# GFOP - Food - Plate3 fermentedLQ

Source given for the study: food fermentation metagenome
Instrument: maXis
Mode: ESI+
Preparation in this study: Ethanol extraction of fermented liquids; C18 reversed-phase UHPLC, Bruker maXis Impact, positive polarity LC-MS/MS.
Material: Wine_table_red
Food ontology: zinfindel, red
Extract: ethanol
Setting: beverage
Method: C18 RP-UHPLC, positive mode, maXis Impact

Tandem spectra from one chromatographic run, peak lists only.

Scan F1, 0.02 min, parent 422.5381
{119.0018, 223};
{131.0015, 999};
{149.0118, 661};
{167.0225, 481};
{309.9547, 195}

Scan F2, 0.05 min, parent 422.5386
{131.0008, 674};
{149.0112, 999};
{167.0221, 581};
{338.4971, 205}

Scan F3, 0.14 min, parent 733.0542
{115.0362, 165};
{131.0015, 449};
{149.0118, 418};
{167.0240, 98};
{223.0403, 83};
{377.0178, 563};
{602.0103, 158};
{622.0285, 999};
{623.0344, 193};
{644.0086, 698};
{645.0069, 147}

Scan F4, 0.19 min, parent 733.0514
{115.0335, 77};
{131.0033, 220};
{149.0114, 288};
{167.0205, 75};
{223.0486, 61};
{377.0169, 433};
{385.4678, 55};
{386.0290, 92};
{602.0244, 93};
{622.0327, 999};
{623.0341, 181};
{644.0117, 390};
{645.0074, 60};
{677.9841, 49}

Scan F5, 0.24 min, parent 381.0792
{116.0684, 90};
{184.0951, 82};
{190.1063, 54};
{202.1062, 255};
{203.0522, 999};
{204.0557, 53};
{205.0667, 63};
{212.0894, 203};
{230.1018, 451};
{231.1083, 50};
{248.1126, 67};
{260.1092, 44};
{379.1742, 52};
{381.0774, 278}

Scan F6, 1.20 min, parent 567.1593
{205.0376, 229};
{215.0219, 197};
{233.0321, 484};
{251.0431, 999};
{269.0563, 156};
{275.0445, 131};
{293.0545, 181};
{317.0556, 148};
{329.0908, 164};
{345.0474, 175};
{347.1010, 233};
{349.0818, 346};
{363.0600, 317};
{391.0909, 735}

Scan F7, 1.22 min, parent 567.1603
{187.0279, 116};
{205.0385, 182};
{215.0241, 158};
{233.0333, 397};
{251.0438, 999};
{269.0536, 121};
{293.0551, 150};
{317.0532, 126};
{329.0930, 154};
{345.0500, 159};
{349.0817, 253};
{363.0592, 287};
{391.0907, 698};
{392.0956, 110}

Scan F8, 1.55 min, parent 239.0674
{101.0235, 758};
{103.0064, 308};
{106.0105, 655};
{110.9754, 498};
{115.0140, 702};
{121.0154, 366};
{128.9856, 360};
{147.0119, 999};
{156.0180, 777};
{156.9808, 542};
{174.9899, 903};
{193.0016, 984};
{203.0213, 604};
{221.0329, 839}

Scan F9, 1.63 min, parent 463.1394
{151.0176, 200};
{179.0485, 193};
{203.0237, 186};
{207.0456, 245};
{207.0820, 450};
{217.0634, 162};
{221.0322, 251};
{235.0748, 999};
{253.0866, 819};
{261.0557, 221};
{265.1442, 180};
{303.0483, 240};
{317.0807, 198};
{333.1014, 154}

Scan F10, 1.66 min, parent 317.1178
{86.0954, 46};
{101.0242, 38};
{105.0328, 102};
{129.0550, 48};
{147.0109, 68};
{149.0586, 347};
{150.0621, 44};
{151.0170, 39};
{156.0157, 47};
{165.0547, 59};
{169.0463, 999};
{170.0511, 88};
{203.0241, 58};
{221.0324, 89}

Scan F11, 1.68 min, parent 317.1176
{86.0968, 93};
{105.0331, 177};
{123.0444, 45};
{133.0081, 42};
{149.0591, 477};
{150.0622, 48};
{151.0175, 41};
{156.0176, 54};
{165.0543, 105};
{169.0469, 999};
{170.0508, 76};
{203.0202, 77};
{221.0320, 76};
{317.1184, 77}

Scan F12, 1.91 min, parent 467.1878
{123.0436, 69};
{139.0397, 81};
{163.0382, 51};
{177.0530, 97};
{203.0217, 79};
{243.0829, 135};
{244.0907, 172};
{245.0816, 57};
{262.1288, 60};
{287.0516, 86};
{303.0480, 213};
{304.0502, 56};
{449.1815, 57};
{467.1877, 999}

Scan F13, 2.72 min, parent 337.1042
{120.0816, 243};
{128.1065, 186};
{152.0327, 165};
{164.1054, 410};
{181.0487, 195};
{208.0936, 196};
{226.1091, 491};
{238.1444, 253};
{244.1170, 999};
{245.1233, 117};
{262.1277, 292};
{300.1427, 571};
{318.1555, 134};
{337.1027, 313}

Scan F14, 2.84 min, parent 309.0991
{91.0560, 51};
{119.0486, 326};
{120.0819, 111};
{131.0024, 61};
{147.0430, 999};
{148.0479, 87};
{158.0766, 61};
{237.0223, 50}

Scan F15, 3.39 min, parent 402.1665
{139.0378, 105};
{147.0435, 999};
{148.0442, 144};
{151.0372, 123};
{158.0907, 142};
{173.1265, 170};
{175.1195, 109};
{188.0715, 132};
{191.0696, 215};
{201.1241, 105};
{233.0917, 154};
{250.1176, 321};
{251.1263, 80};
{402.1665, 301}

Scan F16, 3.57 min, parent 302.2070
{86.0966, 627};
{95.0495, 24};
{123.0086, 27};
{132.1016, 70};
{143.1172, 999};
{144.1199, 49};
{151.0061, 82};
{169.0171, 179};
{171.1136, 67};
{187.0283, 333};
{205.0379, 352};
{223.0471, 27};
{245.1847, 24};
{299.0819, 33}

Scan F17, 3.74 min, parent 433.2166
{144.1022, 246};
{165.0544, 64};
{217.1210, 69};
{226.1056, 107};
{227.0875, 119};
{244.1175, 999};
{245.1198, 134};
{262.1285, 577};
{263.1279, 68};
{284.1088, 64};
{301.1071, 75};
{335.2003, 64};
{397.1974, 128};
{433.2141, 92}

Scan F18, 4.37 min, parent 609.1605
{210.0540, 35};
{262.1338, 38};
{282.1121, 111};
{283.1178, 28};
{294.0755, 50};
{301.0708, 57};
{303.0868, 32};
{322.1064, 102};
{331.0820, 61};
{337.1026, 32};
{446.1186, 40};
{447.1078, 999};
{448.1120, 258};
{449.1130, 62}

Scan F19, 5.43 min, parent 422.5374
{119.0022, 223};
{131.0005, 837};
{149.0108, 999};
{167.0235, 343};
{221.0301, 492};
{277.0595, 221}

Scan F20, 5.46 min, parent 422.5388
{131.0018, 999};
{149.0116, 672};
{167.0232, 381};
{203.0188, 322};
{277.0594, 252};
{277.1288, 203}

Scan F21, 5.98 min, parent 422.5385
{131.0007, 749};
{149.0108, 999};
{167.0190, 331};
{276.4844, 261};
{288.4825, 172};
{297.4875, 439};
{317.4929, 305};
{376.5169, 325}

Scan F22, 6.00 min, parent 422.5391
{112.9889, 182};
{131.0006, 829};
{149.0096, 999};
{167.0238, 544};
{203.0226, 192};
{331.9549, 168};
{415.9725, 190}

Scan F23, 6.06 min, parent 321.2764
{127.0734, 40};
{139.0725, 45};
{149.0119, 24};
{209.1103, 39};
{209.1506, 999};
{210.1535, 111};
{321.2782, 129}

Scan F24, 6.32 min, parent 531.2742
{114.0676, 39};
{116.0691, 23};
{118.0850, 46};
{119.0849, 749};
{120.0889, 105};
{129.0531, 24};
{133.0640, 124};
{135.0797, 67};
{263.1263, 70};
{437.1933, 999};
{438.1971, 230};
{439.1978, 43}

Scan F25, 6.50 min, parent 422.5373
{112.9905, 196};
{131.0008, 719};
{149.0129, 999};
{167.0226, 313};
{221.0359, 167};
{413.9748, 162};
{415.9804, 162}

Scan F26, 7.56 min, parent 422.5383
{112.9899, 201};
{131.0009, 958};
{149.0117, 999};
{167.0198, 578};
{233.0689, 152};
{331.9504, 154}

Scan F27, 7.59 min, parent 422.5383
{131.0010, 999};
{134.9929, 141};
{149.0114, 747};
{167.0236, 467};
{259.0755, 130};
{393.9683, 233}

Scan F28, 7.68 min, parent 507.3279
{507.2296, 54};
{507.3291, 999}

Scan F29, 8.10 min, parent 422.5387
{131.0000, 981};
{149.0115, 999};
{167.0206, 227};
{297.4851, 285};
{317.5060, 207}

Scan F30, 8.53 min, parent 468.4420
{102.0908, 100};
{123.1184, 47};
{311.2949, 462};
{312.2963, 101};
{328.3171, 193};
{368.3525, 999};
{369.3554, 263};
{466.5357, 654};
{468.4440, 654}

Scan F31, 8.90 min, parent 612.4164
{389.2480, 77};
{505.3366, 43};
{563.3756, 47};
{612.4122, 999}

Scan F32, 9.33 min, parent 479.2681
{256.2586, 39};
{479.2697, 999}

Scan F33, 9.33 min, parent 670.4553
{157.1030, 38};
{622.0419, 69};
{667.4114, 38};
{670.4552, 999}

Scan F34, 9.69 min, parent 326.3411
{284.2942, 271};
{326.3429, 999}

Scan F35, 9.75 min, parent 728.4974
{337.1033, 751};
{338.1052, 122};
{389.2470, 50};
{447.2910, 58};
{728.4996, 999}

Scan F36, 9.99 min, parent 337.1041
{88.0759, 765};
{210.8836, 128};
{224.9015, 102};
{236.8991, 85};
{264.8969, 114};
{270.3177, 84};
{337.1049, 999}

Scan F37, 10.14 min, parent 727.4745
{337.1079, 77};
{704.4659, 57};
{727.4716, 999}

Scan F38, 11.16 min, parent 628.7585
{117.0895, 75};
{146.9135, 60};
{190.9012, 89};
{284.8169, 75};
{409.2620, 63};
{628.7574, 999}

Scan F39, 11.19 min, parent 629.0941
{429.2885, 33};
{447.2907, 44};
{629.0940, 999}

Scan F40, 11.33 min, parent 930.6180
{200.1226, 49};
{337.1054, 48};
{417.2462, 35};
{475.2852, 34};
{533.3307, 63};
{591.3713, 66};
{649.4158, 49};
{707.4456, 49};
{765.4929, 33};
{928.6487, 72};
{930.6208, 999}

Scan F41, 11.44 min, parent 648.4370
{87.0466, 28};
{337.1033, 528};
{338.1100, 52};
{389.2521, 42};
{400.2611, 27};
{467.3115, 31};
{496.3232, 50};
{505.3412, 35};
{632.0920, 28};
{632.7613, 26};
{648.4404, 999}

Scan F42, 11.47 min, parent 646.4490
{337.1049, 999};
{447.2883, 154};
{496.3365, 150};
{533.3334, 157};
{563.3795, 182};
{632.4233, 268}

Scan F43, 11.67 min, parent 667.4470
{135.0047, 37};
{284.8177, 41};
{409.7769, 35};
{417.2520, 41};
{452.2892, 37};
{473.2951, 38};
{475.2935, 43};
{533.3289, 50};
{539.3632, 53};
{649.4188, 54};
{651.4307, 62};
{651.7781, 68};
{652.4421, 43};
{667.4459, 999}

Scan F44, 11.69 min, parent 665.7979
{135.0053, 684};
{226.9566, 621};
{380.7448, 637};
{409.2637, 637};
{409.7734, 716};
{438.2865, 684};
{447.2945, 598};
{452.2838, 653};
{481.8042, 865};
{496.3388, 724};
{533.3425, 645};
{651.4343, 904};
{651.7620, 999}

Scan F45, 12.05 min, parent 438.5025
{134.9987, 115};
{438.5059, 999}

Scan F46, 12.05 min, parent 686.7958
{389.2527, 39};
{438.2874, 36};
{621.4297, 30};
{686.7979, 999}

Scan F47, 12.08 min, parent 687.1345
{447.2904, 56};
{685.4396, 244};
{687.1360, 999}

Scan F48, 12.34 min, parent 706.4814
{365.1350, 136};
{438.2902, 71};
{690.8005, 61};
{706.4821, 999}

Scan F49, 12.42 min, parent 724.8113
{135.0028, 57};
{452.2892, 84};
{475.2820, 68};
{481.3067, 86};
{533.3203, 89};
{685.4364, 122};
{706.1497, 58};
{709.4280, 58};
{709.8116, 71};
{710.1422, 77};
{724.8093, 999}

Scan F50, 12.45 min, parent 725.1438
{337.1025, 95};
{452.2761, 66};
{481.3073, 56};
{649.4117, 63};
{685.4336, 84};
{686.4387, 53};
{709.4584, 71};
{709.8060, 62};
{710.1479, 120};
{725.1495, 999}

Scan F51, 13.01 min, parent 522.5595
{284.2928, 32};
{522.5622, 999}

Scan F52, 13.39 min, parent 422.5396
{112.9901, 122};
{118.9973, 80};
{130.9995, 999};
{149.0113, 748};
{164.9826, 90};
{167.0225, 363};
{287.9317, 72};
{289.9353, 77};
{297.9892, 74};
{331.9439, 84};
{393.9663, 118};
{413.9733, 93}

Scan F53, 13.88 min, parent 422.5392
{58.9609, 383};
{131.0013, 999};
{149.0094, 961};
{167.0221, 759};
{203.0245, 300};
{277.0584, 334};
{331.9527, 458}

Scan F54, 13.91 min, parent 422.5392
{98.9763, 269};
{131.0016, 999};
{149.0128, 812};
{167.0217, 374};
{203.0187, 173};
{221.0289, 144}
